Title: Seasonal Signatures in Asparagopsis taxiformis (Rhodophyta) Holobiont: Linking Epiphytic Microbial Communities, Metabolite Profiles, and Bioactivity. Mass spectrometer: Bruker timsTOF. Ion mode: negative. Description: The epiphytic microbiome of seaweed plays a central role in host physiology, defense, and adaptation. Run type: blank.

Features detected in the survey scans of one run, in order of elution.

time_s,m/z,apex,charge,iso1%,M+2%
16,428.829,1.1e3,-,-,-
17,142.996,1.3e3,-,-,-
20,311.892,1.4e3,-,-,-
25,346.847,1.5e3,-,-,-
28,452.811,1.5e3,-,-,-
32,606.781,1.3e3,-,-,-
33,140.978,1.5e3,-,-,-
35,414.849,1.6e3,-,-,-
35,346.847,1.5e3,-,-,-
41,255.234,1.3e3,-,-,-
42,370.891,1.2e3,-,-,-
47,311.893,1.2e3,-,-,-
54,174.993,1.4e3,-,-,-
55,452.813,1.4e3,-,-,-
59,255.233,1.5e3,-,-,-
60,310.878,1.2e3,-,-,-
61,176.936,1.3e3,-,-,-
65,246.930,1.2e3,-,-,-
67,112.985,1.3e3,-,-,-
70,310.935,1.3e3,-,-,-
71,414.848,1.3e3,-,-,-
73,142.997,1.4e3,-,-,-
74,116.951,1.5e3,-,-,-
82,344.879,1.5e3,-,-,-
85,255.233,1.3e3,-,-,-
90,246.930,1.3e3,-,-,-
96,140.978,1.3e3,-,-,-
98,142.997,1.4e3,-,-,-
102,198.955,1.3e3,-,-,-
103,494.800,1.5e3,-,-,-
105,270.943,1.4e3,-,-,-
106,358.858,1.5e3,-,-,-
108,255.902,1.4e3,-,-,-
108,346.847,1.3e3,-,-,-
109,310.878,1.2e3,-,-,-
111,174.993,1.5e3,-,-,-
112,112.986,1.3e3,-,-,-
114,255.233,1.3e3,-,-,-
116,142.996,1.5e3,-,-,-
123,204.914,1.5e3,-,-,-
125,140.978,1.2e3,-,-,-
125,440.861,1.2e3,-,-,-
130,255.902,1.4e3,-,-,-
131,162.960,1.5e3,-,-,-
133,112.986,1.5e3,-,-,-
136,440.861,1.3e3,-,-,-
136,310.879,1.3e3,-,-,-
138,341.870,1.5e3,-,-,-
139,198.954,1.2e3,-,-,-
142,414.849,1.3e3,-,-,-
142,304.919,1.1e3,-,-,-
143,346.847,1.4e3,-,-,-
145,142.997,1.2e3,-,-,-
152,270.943,1.5e3,-,-,-
159,310.878,1.5e3,-,-,-
162,174.993,1.4e3,-,-,-
163,311.893,1.4e3,-,-,-
170,255.234,1.5e3,-,-,-
171,494.801,1.2e3,-,-,-
175,142.996,1.5e3,-,-,-
180,204.971,1.6e3,-,-,-
187,440.862,1.2e3,-,-,-
194,204.971,1.1e3,-,-,-
196,270.943,1.4e3,-,-,-
201,310.878,1.4e3,-,-,-
203,246.931,1.4e3,-,-,-
204,428.828,1.4e3,-,-,-
207,450.819,1.2e3,-,-,-
208,174.993,1.3e3,-,-,-
217,322.864,1.5e3,-,-,-
219,198.955,1.3e3,-,-,-
220,174.993,1.3e3,-,-,-
239,358.859,1.4e3,-,-,-
239,428.829,1.2e3,-,-,-
240,255.234,1.2e3,-,-,-
242,422.835,1.2e3,-,-,-
243,142.996,1.5e3,-,-,-
243,494.800,1.3e3,-,-,-
246,255.233,1.3e3,-,-,-
247,346.849,1.4e3,-,-,-
247,464.825,1.2e3,-,-,-
247,344.854,1.1e3,-,-,-
250,304.919,1.4e3,-,-,-
250,300.896,1.3e3,-,-,-
251,452.813,1.5e3,-,-,-
251,520.814,1.4e3,-,-,-
259,370.890,1.3e3,-,-,-
263,405.848,1.2e3,-,-,-
267,528.802,1.3e3,-,-,-
267,369.855,1.2e3,-,-,-
268,556.805,1.1e3,-,-,-
269,255.902,1.6e3,-,-,-
269,370.890,1.3e3,-,-,-
270,523.821,1.2e3,-,-,-
273,447.834,1.5e3,-,-,-
273,405.847,1.5e3,-,-,-
278,528.801,1.4e3,-,-,-
280,452.813,1.4e3,-,-,-
280,475.819,1.2e3,-,-,-
280,304.918,1.1e3,-,-,-
